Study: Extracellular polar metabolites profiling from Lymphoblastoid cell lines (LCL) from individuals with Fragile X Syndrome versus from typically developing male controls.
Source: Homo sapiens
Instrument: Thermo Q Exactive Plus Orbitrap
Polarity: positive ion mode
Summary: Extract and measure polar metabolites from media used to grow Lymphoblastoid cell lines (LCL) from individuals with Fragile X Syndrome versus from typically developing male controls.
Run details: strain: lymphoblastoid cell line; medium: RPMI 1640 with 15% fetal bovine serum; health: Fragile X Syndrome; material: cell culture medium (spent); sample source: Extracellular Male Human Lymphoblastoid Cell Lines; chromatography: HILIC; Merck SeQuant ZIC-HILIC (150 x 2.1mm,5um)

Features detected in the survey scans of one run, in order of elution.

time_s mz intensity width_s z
194 83.050 3.5e4 57 -
194 185.071 2.9e4 15 -
196 146.060 8.6e4 17 -
196 753.081 3.8e4 6 -
196 206.154 3.0e4 20 -
197 260.185 1.9e5 42 -
197 211.119 7.1e4 16 -
197 215.154 5.2e4 28 -
197 130.065 5.0e4 15 -
198 180.065 9.6e4 20 -
198 213.159 5.5e4 103 -
198 132.056 4.7e4 68 -
198 273.065 4.2e4 22 -
198 99.075 4.1e4 68 -
198 184.206 3.9e4 55 -
198 126.077 3.6e4 7 -
198 71.069 3.4e4 33 -
198 85.040 3.4e4 74 -
198 183.185 3.1e4 22 -
198 116.962 2.9e4 15 -
200 124.052 2.5e5 12 -
200 119.060 1.1e5 12 -
200 164.082 1.1e5 19 -
200 179.073 7.9e4 20 -
200 155.093 5.5e4 55 -
200 127.050 4.5e4 79 -
200 189.123 4.3e4 16 -
200 225.123 4.1e4 22 -
200 176.093 3.8e4 48 -
200 99.067 3.6e4 74 -
200 292.165 3.5e4 12 -
200 133.134 3.2e4 15 -
200 152.107 3.2e4 29 -
201 425.137 3.3e5 16 1
201 97.040 2.5e5 15 -
201 123.059 1.7e5 12 -
201 247.107 1.0e5 19 -
201 123.062 8.4e4 10 -
201 237.134 8.0e4 15 -
201 148.097 7.1e4 84 -
201 168.102 5.7e4 25 -
201 263.081 5.4e4 102 -
201 123.067 5.3e4 38 -
201 265.118 5.3e4 42 -
201 216.123 4.7e4 25 -
201 183.113 4.0e4 99 -
201 186.124 4.0e4 26 -
201 198.123 3.9e4 15 -
201 197.092 3.9e4 16 -
201 206.084 3.8e4 12 -
203 155.081 5.6e4 84 -
203 124.041 5.2e4 15 -
203 201.196 4.7e4 74 -
203 285.200 4.3e4 49 -
203 140.070 3.5e4 12 -
203 369.428 3.5e4 28 -
204 139.098 1.1e5 20 -
204 235.119 7.7e4 17 -
204 114.105 4.6e4 82 -
204 214.107 3.8e4 19 -
204 186.185 3.4e4 73 -
204 185.184 3.0e4 13 -
206 160.097 9.2e4 20 -
206 168.090 7.3e4 12 -
206 184.108 5.7e4 19 -
206 144.065 5.0e4 25 -
206 251.102 4.8e4 22 -
206 115.954 3.0e4 26 -
207 150.058 1.5e5 15 -
207 209.092 3.4e4 17 -
207 250.093 3.3e4 15 -
207 322.139 3.0e4 19 -
209 186.112 8.9e4 33 -
209 148.042 8.3e4 17 -
209 142.142 2.6e4 13 -
209 327.300 2.3e4 12 -
210 126.066 3.1e5 19 -
210 140.082 2.8e5 113 -
210 330.165 7.4e4 22 -
210 204.123 4.4e4 42 -
212 263.096 3.1e5 19 1
212 290.102 1.4e5 25 -
212 188.092 8.1e4 28 -
212 272.185 6.2e4 31 -
212 124.041 4.8e4 13 -
212 189.113 4.2e4 58 -
213 181.097 4.6e4 74 -
213 141.077 4.4e4 9 -
213 112.089 2.4e4 15 -
214 154.086 8.5e4 32 -
214 170.117 6.3e4 45 -
214 149.071 5.0e4 23 -
214 150.091 3.7e4 19 -
216 197.103 1.5e5 16 -
216 106.086 5.8e4 80 -
216 145.985 4.8e4 13 -
216 154.123 4.0e4 17 -
216 113.103 3.8e4 17 -
216 130.154 3.7e4 33 -
216 74.080 3.5e4 19 -
